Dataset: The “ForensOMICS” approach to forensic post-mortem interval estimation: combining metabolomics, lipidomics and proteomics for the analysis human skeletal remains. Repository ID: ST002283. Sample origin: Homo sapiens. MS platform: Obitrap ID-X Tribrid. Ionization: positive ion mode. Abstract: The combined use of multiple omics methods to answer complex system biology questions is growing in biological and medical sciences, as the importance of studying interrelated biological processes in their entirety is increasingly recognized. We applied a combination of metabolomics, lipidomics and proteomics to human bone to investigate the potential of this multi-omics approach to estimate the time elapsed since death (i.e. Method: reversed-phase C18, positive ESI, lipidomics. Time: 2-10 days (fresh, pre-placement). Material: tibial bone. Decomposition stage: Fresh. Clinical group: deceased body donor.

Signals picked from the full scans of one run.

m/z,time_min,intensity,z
640.537,11.27,2.9e5,-
1097.796,11.27,2.7e5,-
597.752,11.27,2.7e5,-
524.710,11.28,2.9e5,-
578.414,11.29,4.5e5,-
636.781,11.29,4.3e5,-
563.738,11.29,3.5e5,-
448.339,11.29,3.1e5,-
934.750,11.31,4.2e5,1
950.865,11.33,5.1e5,-
464.374,11.33,4.0e5,-
926.788,11.33,3.7e5,-
583.411,11.33,2.7e5,-
776.750,11.33,2.7e5,-
505.892,11.34,5.0e5,-
858.754,11.35,1.3e6,1
592.420,11.35,4.5e5,-
950.802,11.36,1.2e6,1
976.817,11.36,7.5e5,1
510.437,11.36,5.7e5,-
747.568,11.36,5.7e5,-
466.411,11.36,5.5e5,-
974.874,11.36,4.9e5,1
684.563,11.36,4.0e5,-
802.766,11.36,4.0e5,-
954.812,11.36,3.3e5,-
651.122,11.36,3.2e5,-
958.842,11.37,3.2e5,1
932.786,11.39,2.8e5,-
829.708,11.40,5.5e5,-
984.859,11.40,2.8e5,1
607.096,11.41,6.4e5,-
956.828,11.41,5.2e5,1
858.716,11.41,3.6e5,-
889.689,11.41,3.5e5,-
998.874,11.41,2.8e5,-
938.781,11.42,1.6e6,1
882.755,11.42,9.9e5,1
884.772,11.42,8.5e5,1
880.719,11.42,7.9e5,1
908.749,11.42,4.7e5,1
593.089,11.42,3.4e5,-
598.087,11.42,3.2e5,-
808.739,11.43,5.2e5,1
924.824,11.43,5.1e5,1
745.633,11.43,5.0e5,1
974.818,11.43,3.6e5,1
583.076,11.43,3.2e5,-
636.447,11.43,2.8e5,-
563.069,11.44,7.2e5,-
607.430,11.44,4.5e5,-
549.063,11.44,3.0e5,-
787.623,11.44,2.9e5,-
622.441,11.44,2.8e5,-
945.652,11.44,2.7e5,-
948.795,11.45,1.5e6,1
946.786,11.45,7.3e5,1
539.385,11.45,3.4e5,-
895.812,11.46,9.7e5,-
867.784,11.46,9.0e5,-
594.948,11.46,2.8e5,-
925.726,11.46,2.8e5,1
577.745,11.47,5.0e5,-
898.757,11.47,7.0e5,-
925.777,11.47,3.1e5,-
866.781,11.48,1.3e6,-
868.787,11.48,3.2e5,-
813.638,11.49,4.4e5,-
834.754,11.50,7.3e5,-
889.799,11.50,3.4e5,-
637.116,11.50,3.3e5,-
539.050,11.51,3.8e5,-
735.023,11.51,3.1e5,-
839.652,11.51,6.6e5,1
860.769,11.52,1.0e6,1
888.764,11.52,3.8e5,-
778.548,11.54,5.1e5,-
886.785,11.55,1.5e6,1
1036.771,11.55,8.7e5,-
646.470,11.55,7.1e5,-
904.693,11.55,6.8e5,-
816.642,11.55,6.6e5,-
885.768,11.55,5.0e5,-
1096.792,11.55,4.8e5,1
865.596,11.55,4.8e5,1
887.610,11.55,3.7e5,2
568.736,11.55,3.6e5,-
1053.771,11.55,3.3e5,-
651.456,11.55,3.1e5,-
902.628,11.55,3.1e5,-
717.521,11.55,2.9e5,-
965.719,11.55,2.8e5,-
596.510,11.55,2.8e5,-
865.668,11.56,8.7e5,1
1168.851,11.56,6.8e5,-
870.654,11.56,5.6e5,-
705.013,11.56,5.2e5,-
683.000,11.56,4.7e5,-
804.569,11.56,3.0e5,-
916.811,11.56,2.9e5,-
367.270,11.56,2.8e5,-
1008.742,11.57,5.0e5,-
492.364,11.57,2.9e5,-
821.571,11.58,8.0e5,-
920.688,11.58,5.7e5,-
923.638,11.58,4.5e5,2
910.123,11.58,3.3e5,-
912.801,11.58,1.2e6,1
778.765,11.58,8.6e5,1
823.824,11.58,6.1e5,-
892.688,11.58,4.6e5,1
636.780,11.58,4.1e5,-
915.812,11.58,4.0e5,-
976.853,11.58,3.2e5,-
563.404,11.59,9.3e5,-
849.838,11.59,6.0e5,1
607.096,11.59,5.4e5,-
576.411,11.59,5.2e5,-
524.375,11.59,4.0e5,-
500.380,11.59,3.6e5,-
690.997,11.59,3.5e5,-
364.343,11.59,3.3e5,-
395.357,11.59,2.7e5,-
868.739,11.62,1.2e6,-
510.401,11.62,2.8e5,-
534.388,11.63,2.7e5,-
870.655,11.64,5.7e5,-
911.786,11.64,2.8e5,-
917.700,11.65,1.1e6,-
891.684,11.65,9.7e5,-
941.828,11.65,3.8e5,-
932.825,11.65,3.3e5,1
554.427,11.65,3.1e5,-
945.652,11.65,3.1e5,1
905.800,11.65,2.9e5,-
908.771,11.65,2.7e5,-
919.705,11.67,3.0e5,-
612.429,11.67,2.7e5,-
967.845,11.68,3.6e5,-
593.089,11.68,3.5e5,-
906.811,11.68,2.7e5,-
938.817,11.69,1.3e6,1
858.102,11.69,1.3e6,1
754.693,11.69,1.0e6,1
958.841,11.69,9.1e5,-
930.813,11.69,8.7e5,1
974.818,11.69,8.0e5,1
734.522,11.69,7.6e5,-
902.127,11.69,7.5e5,-
756.536,11.69,7.5e5,-
918.703,11.69,7.0e5,-
843.584,11.69,6.0e5,2
1169.855,11.69,4.7e5,-
482.370,11.69,4.6e5,-
1140.820,11.69,4.4e5,-
922.667,11.69,3.8e5,-
785.663,11.69,3.5e5,-
837.091,11.69,3.5e5,-
541.451,11.69,3.4e5,-
532.386,11.69,3.3e5,-
443.336,11.69,2.9e5,-
1009.745,11.69,2.9e5,-
931.636,11.69,2.8e5,-
956.829,11.70,1.3e6,1
879.612,11.70,7.9e5,-
948.720,11.70,7.5e5,1
992.746,11.70,7.2e5,-
936.766,11.70,6.5e5,1
1124.826,11.70,6.1e5,1
645.499,11.70,6.0e5,-
985.863,11.70,4.9e5,-
1081.803,11.70,4.8e5,-
1037.776,11.70,4.5e5,-
861.672,11.70,3.9e5,-
629.469,11.70,3.7e5,-
585.478,11.70,3.2e5,-
888.113,11.70,3.1e5,-
597.753,11.70,3.1e5,-
519.378,11.70,3.0e5,-
1053.770,11.70,3.0e5,-
760.579,11.70,2.9e5,-
528.438,11.70,2.9e5,-
1185.849,11.70,2.8e5,-
578.414,11.71,3.0e5,-
378.331,11.71,2.7e5,-
812.683,11.73,3.8e5,-
568.402,11.73,3.5e5,-
622.106,11.73,3.4e5,-
886.748,11.74,1.4e6,1
535.903,11.74,7.5e5,-
483.377,11.74,6.0e5,-
533.719,11.74,5.0e5,-
553.726,11.74,4.3e5,-
469.362,11.74,2.9e5,-
607.765,11.74,2.8e5,-
598.420,11.74,2.8e5,-
524.710,11.74,2.7e5,-
912.765,11.75,1.6e6,1
914.779,11.75,1.2e6,1
940.797,11.75,9.5e5,1
